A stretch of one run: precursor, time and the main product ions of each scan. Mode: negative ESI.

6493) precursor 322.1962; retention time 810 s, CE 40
	322.195 1.00
	304.184 0.44
	76.970 0.36
	77.970 0.09
	94.981 0.07
	306.164 0.06
	288.151 0.06
	305.159 0.05
	150.989 0.04
	74.991 0.03
	142.925 0.03
	151.990 0.03
	152.969 0.03
	136.973 0.02
	153.968 0.02
	95.980 0.02
	153.940 0.01
	288.119 0.01

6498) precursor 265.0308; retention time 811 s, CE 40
	133.010 1.00
	265.031 0.33
	131.014 0.20
	221.025 0.16
	247.021 0.06
	56.049 0.06
	142.925 0.05
	208.901 0.05

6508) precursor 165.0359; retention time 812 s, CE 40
	145.030 1.00
	149.010 0.58
	118.925 0.38
	144.923 0.26
	80.986 0.26
	140.944 0.22

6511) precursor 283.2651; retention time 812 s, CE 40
	283.265 1.00
	283.230 0.06
	283.342 0.02
	283.137 0.01

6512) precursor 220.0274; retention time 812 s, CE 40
	220.027 1.00
	89.003 0.09
	88.006 0.05
	87.007 0.03
	143.926 0.03
	117.929 0.03
	202.853 0.02

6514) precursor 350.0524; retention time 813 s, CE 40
	218.032 1.00
	280.587 0.76
	194.475 0.62
	101.129 0.60
	54.407 0.59
	68.733 0.57
	134.749 0.52

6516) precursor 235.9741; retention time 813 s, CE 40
	59.014 1.00
	191.984 0.07
	235.974 0.06

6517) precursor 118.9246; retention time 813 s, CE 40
	118.925 1.00
	101.924 0.03
	99.926 0.02
	101.931 0.01
	51.968 0.01

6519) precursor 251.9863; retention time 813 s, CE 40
	129.908 1.00
	191.966 0.85
	158.901 0.82
	59.109 0.79
	140.802 0.75

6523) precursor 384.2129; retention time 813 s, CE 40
	59.014 1.00
	235.975 0.11
	140.148 0.10
	129.906 0.09
	60.017 0.09
	75.899 0.09
	61.973 0.08
	127.047 0.08

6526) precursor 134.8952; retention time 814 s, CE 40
	134.895 1.00
	99.926 0.06

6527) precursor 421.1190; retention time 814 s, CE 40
	421.116 1.00
	251.923 0.23
	237.869 0.19
	233.912 0.15
	234.918 0.12
	236.862 0.11
	123.898 0.09
	50.005 0.08
	90.950 0.07

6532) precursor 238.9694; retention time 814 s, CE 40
	59.014 1.00
	223.029 0.60
	116.929 0.12
	153.900 0.09
	147.858 0.08
	85.868 0.07

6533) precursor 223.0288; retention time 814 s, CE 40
	223.029 1.00
	74.991 0.14
	149.010 0.12
	93.002 0.08
	206.998 0.04
	179.013 0.04
	89.002 0.04
	92.988 0.04
	191.906 0.03
	80.967 0.03

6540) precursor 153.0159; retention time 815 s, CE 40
	133.010 1.00
	153.016 0.19
	89.002 0.06
	134.010 0.06

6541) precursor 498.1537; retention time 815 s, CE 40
	456.141 1.00
	438.131 0.44
	302.295 0.21
	414.133 0.18
	179.908 0.18
	436.780 0.18
	423.729 0.17
	396.126 0.17
	111.118 0.14

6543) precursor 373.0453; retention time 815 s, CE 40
	357.015 1.00
	225.008 0.48
	373.048 0.31
	208.978 0.27
	282.997 0.15
	90.056 0.15
	261.156 0.14
	143.863 0.14
	96.076 0.14

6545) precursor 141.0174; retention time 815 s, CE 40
	59.014 1.00
	57.037 0.13
	63.985 0.12

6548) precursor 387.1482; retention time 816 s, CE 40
	116.929 1.00
	387.146 0.61
	343.140 0.47
	108.014 0.13
	76.893 0.11

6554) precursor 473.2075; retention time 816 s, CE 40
	73.073 1.00
	80.974 0.83
	59.050 0.79
	143.018 0.76
	365.044 0.73

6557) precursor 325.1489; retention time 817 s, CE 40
	325.147 1.00
	307.143 0.34
	261.187 0.15
	142.925 0.11
	302.278 0.10
	124.160 0.10
	145.095 0.08

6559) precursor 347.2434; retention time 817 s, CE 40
	142.926 1.00
	302.284 0.89
	128.934 0.67
	66.652 0.66
	69.171 0.63

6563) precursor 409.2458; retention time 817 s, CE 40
	59.014 1.00
	302.286 0.56
	171.956 0.48
	296.929 0.47
	95.907 0.41
	99.926 0.40
	107.957 0.40

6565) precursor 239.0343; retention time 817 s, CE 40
	59.014 1.00
	223.029 0.45
	116.929 0.19
	69.880 0.08
	60.915 0.07

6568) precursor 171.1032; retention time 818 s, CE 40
	171.103 1.00
	112.970 0.05

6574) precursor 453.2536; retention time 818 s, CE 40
	59.014 1.00
	76.221 0.92
	111.548 0.81

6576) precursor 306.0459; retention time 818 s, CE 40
	288.035 1.00
	174.025 0.88
	175.021 0.62
	306.045 0.21
	131.014 0.18
	130.018 0.14
	244.028 0.10
	302.280 0.08
	262.042 0.07

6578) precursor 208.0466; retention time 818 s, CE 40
	59.014 1.00
	178.911 0.80
	143.925 0.22
	93.910 0.16

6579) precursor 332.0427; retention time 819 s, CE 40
	142.925 1.00
	288.036 0.84
	332.042 0.79
	314.030 0.65
	307.284 0.37
	56.932 0.33

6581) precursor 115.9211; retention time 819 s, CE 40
	115.921 1.00
	99.926 0.39
	100.926 0.01

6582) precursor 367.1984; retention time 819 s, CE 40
	80.965 1.00
	112.938 0.70
	101.136 0.20
	142.840 0.18

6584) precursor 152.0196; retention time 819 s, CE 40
	132.013 1.00
	133.009 0.36
	152.019 0.19
	76.374 0.07
	77.353 0.07

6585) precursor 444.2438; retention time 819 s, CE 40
	444.242 1.00
	282.225 0.21
	217.971 0.18
	327.271 0.16
	146.095 0.15
	81.010 0.14
	102.894 0.13
	85.057 0.13

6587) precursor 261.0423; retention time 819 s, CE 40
	130.018 1.00
	131.014 0.44
	261.043 0.39
	129.021 0.31
	217.036 0.21
	218.032 0.16
	142.925 0.16
	243.031 0.14
	242.850 0.05

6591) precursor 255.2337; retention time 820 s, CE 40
	255.234 1.00
	255.299 0.01
	255.148 0.01

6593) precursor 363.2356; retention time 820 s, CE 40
	80.966 1.00
	61.010 0.80
	301.218 0.60
	363.238 0.59
	257.228 0.37
	321.193 0.30
	260.784 0.16
	159.062 0.15
	253.104 0.14
	119.024 0.14
	280.278 0.14
	139.006 0.13
	64.042 0.13

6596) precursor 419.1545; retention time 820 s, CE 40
	99.926 1.00
	115.921 0.66
	116.929 0.53
	401.142 0.34
	405.213 0.20
	290.028 0.19
	419.149 0.14
	84.048 0.13
	117.987 0.12
	264.962 0.11
	86.020 0.10
	112.841 0.09

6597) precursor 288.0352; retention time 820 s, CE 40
	288.036 1.00
	52.099 0.13
	274.769 0.13
	68.881 0.12
	54.543 0.11

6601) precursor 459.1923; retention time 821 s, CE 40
	154.948 1.00
	399.168 0.29
	302.291 0.17
	84.910 0.13
	160.120 0.12

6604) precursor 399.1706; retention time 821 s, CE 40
	154.948 1.00
	399.170 0.10
	172.958 0.09

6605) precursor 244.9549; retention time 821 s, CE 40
	142.925 1.00
	244.955 0.46
	143.925 0.07

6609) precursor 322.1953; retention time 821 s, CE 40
	322.195 1.00
	304.184 0.45
	76.970 0.36
	77.970 0.09
	306.162 0.07
	94.981 0.06
	150.989 0.05
	288.153 0.05
	305.158 0.04
	151.990 0.03
	74.991 0.03
	95.980 0.02
	152.969 0.02
	136.973 0.02
	134.994 0.02
	142.926 0.02
	153.968 0.01
	135.994 0.01

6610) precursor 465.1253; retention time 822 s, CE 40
	116.929 1.00
	465.123 0.73
	421.116 0.58
	251.921 0.27
	178.012 0.24
	416.482 0.22
	146.176 0.21
	237.875 0.20
	62.974 0.20

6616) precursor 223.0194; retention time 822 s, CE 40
	74.991 1.00
	149.010 0.82
	203.012 0.73
	179.013 0.68
	101.132 0.57
	89.003 0.52

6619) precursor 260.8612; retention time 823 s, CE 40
	130.018 1.00
	131.014 0.37
	129.021 0.36
	217.035 0.22
	243.031 0.15
	218.032 0.13
	142.925 0.13
	260.862 0.08
	242.851 0.04
	228.930 0.03

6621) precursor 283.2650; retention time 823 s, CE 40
	283.265 1.00
	70.815 0.01

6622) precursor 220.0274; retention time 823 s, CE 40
	220.027 1.00
	89.003 0.08
	88.006 0.06
	202.016 0.03
	87.007 0.03
	143.925 0.03
	176.020 0.02
	117.928 0.02
	202.850 0.02
	80.963 0.02
	101.135 0.02
	86.010 0.01
	52.992 0.01

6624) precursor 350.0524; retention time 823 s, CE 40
	218.032 1.00
	216.168 0.46
	73.928 0.39
	79.904 0.38
	93.078 0.37

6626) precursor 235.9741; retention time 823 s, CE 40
	59.014 1.00
	191.985 0.09
	235.974 0.05
	208.951 0.03

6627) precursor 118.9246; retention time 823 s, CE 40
	118.925 1.00
	101.924 0.03
	99.926 0.02

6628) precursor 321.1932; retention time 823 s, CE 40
	321.193 1.00
	76.970 0.44
	303.182 0.42
	150.989 0.09
	94.981 0.08
	305.161 0.07
	287.151 0.06
	152.969 0.04
	134.994 0.04
	74.991 0.03
	136.974 0.02
	93.002 0.02
	149.010 0.02

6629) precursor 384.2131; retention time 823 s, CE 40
	59.014 1.00
	60.017 0.11
	308.820 0.08
	298.896 0.06
	299.996 0.06
	70.003 0.05

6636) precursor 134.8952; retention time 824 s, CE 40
	134.895 1.00
	99.926 0.06
	120.977 0.01
	117.919 0.01

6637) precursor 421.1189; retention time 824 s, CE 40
	421.119 1.00
	251.923 0.26
	233.912 0.19
	237.870 0.15
	99.926 0.11
	234.920 0.09
	261.943 0.09
	199.171 0.09
	236.862 0.07
	405.126 0.07
	289.974 0.07
	155.075 0.07
	143.188 0.06

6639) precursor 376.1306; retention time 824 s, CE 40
	199.171 1.00
	376.132 0.73
	59.014 0.68
	302.298 0.23
	130.018 0.15
	132.013 0.14
	85.088 0.12
	313.918 0.12
	84.873 0.12
	65.926 0.12
	82.054 0.11
	50.980 0.11

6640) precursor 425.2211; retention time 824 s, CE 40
	383.275 1.00
	55.556 0.93
	101.136 0.91
	150.697 0.90
	115.788 0.90
	98.631 0.89
	84.799 0.87
	85.798 0.86
	224.528 0.86
	93.514 0.84
	59.600 0.82
	56.874 0.81
	121.244 0.81
	96.642 0.75

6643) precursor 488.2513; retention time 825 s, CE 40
	488.254 1.00
	130.018 0.56
	131.014 0.55
	155.110 0.39
	134.982 0.39
	119.903 0.35

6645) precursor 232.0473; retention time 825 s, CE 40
	232.047 1.00
	143.925 0.35
	142.925 0.21
	164.907 0.06

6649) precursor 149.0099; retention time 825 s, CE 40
	149.010 1.00
	74.991 0.26
	93.002 0.11
	93.927 0.01

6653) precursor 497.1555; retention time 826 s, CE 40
	437.135 1.00
	99.926 0.37
	200.860 0.31
	302.279 0.24
	410.108 0.21
	455.141 0.21
	154.947 0.20
	171.824 0.18
	439.882 0.18
	491.377 0.17
	80.946 0.17
	101.135 0.17
	62.027 0.17
	433.095 0.16

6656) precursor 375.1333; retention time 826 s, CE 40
	199.171 1.00
	59.014 0.69
	131.014 0.64
	359.013 0.43
	345.152 0.33
	375.136 0.21
	247.071 0.19
	304.813 0.18
	81.106 0.18

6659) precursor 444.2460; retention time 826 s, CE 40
	444.245 1.00
	197.363 0.10
	114.228 0.10
	134.868 0.10
	50.295 0.10
	183.355 0.09
	56.322 0.09
	188.946 0.09
	97.718 0.09

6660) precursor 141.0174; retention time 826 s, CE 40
	59.014 1.00
	60.918 0.14
	52.056 0.11

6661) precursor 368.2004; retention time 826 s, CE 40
	117.929 1.00
	118.927 0.83
	115.920 0.79
	182.887 0.72
	302.290 0.71
	116.929 0.66
	117.919 0.55
	209.238 0.46
	183.887 0.44
	227.985 0.40
	121.086 0.36

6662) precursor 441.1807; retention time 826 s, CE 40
	265.149 1.00
	423.117 0.76
	96.961 0.75
	280.079 0.67
	194.082 0.59
	245.199 0.59
	284.002 0.58
	194.924 0.55
	175.126 0.51
	337.370 0.51

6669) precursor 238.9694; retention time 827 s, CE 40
	59.014 1.00
	223.029 0.50
	238.968 0.08
	207.754 0.08
	71.910 0.06

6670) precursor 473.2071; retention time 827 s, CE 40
	302.306 1.00
	302.272 0.95
	423.112 0.81
	297.154 0.73
	325.300 0.72
	77.046 0.62

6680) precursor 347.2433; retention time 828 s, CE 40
	265.149 1.00
	96.960 0.50
	302.281 0.43
	302.315 0.25
	99.915 0.23
	162.955 0.23
	272.294 0.22

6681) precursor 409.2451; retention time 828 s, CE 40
	59.014 1.00
	282.127 0.27
	317.206 0.25
	101.139 0.24

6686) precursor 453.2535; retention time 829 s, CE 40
	59.014 1.00
	302.290 0.70
	91.932 0.40
	155.106 0.36
	92.125 0.34

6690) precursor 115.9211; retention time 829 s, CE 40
	115.921 1.00
	99.926 0.39

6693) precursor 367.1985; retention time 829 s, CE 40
	116.929 1.00
	332.226 0.60
	158.881 0.58
	332.181 0.55
	171.992 0.54

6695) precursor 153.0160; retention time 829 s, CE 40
	133.010 1.00
	153.017 0.16
	80.965 0.05
	113.013 0.05

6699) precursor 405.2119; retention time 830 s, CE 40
	302.302 1.00
	391.202 0.60
	405.212 0.56
	302.268 0.54
	72.066 0.47
	126.889 0.46
	65.944 0.43

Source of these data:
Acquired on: Thermo Q Exactive HF hybrid Orbitrap
Preparation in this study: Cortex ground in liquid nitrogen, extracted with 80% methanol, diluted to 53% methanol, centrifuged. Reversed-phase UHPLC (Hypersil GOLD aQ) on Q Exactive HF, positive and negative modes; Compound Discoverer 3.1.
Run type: pooled QC
Sample: material: Brain cortex; chromatography: Reversed phase; Thermo Hypersil GOLD aQ (100 x 2.1mm,1.9um)
Data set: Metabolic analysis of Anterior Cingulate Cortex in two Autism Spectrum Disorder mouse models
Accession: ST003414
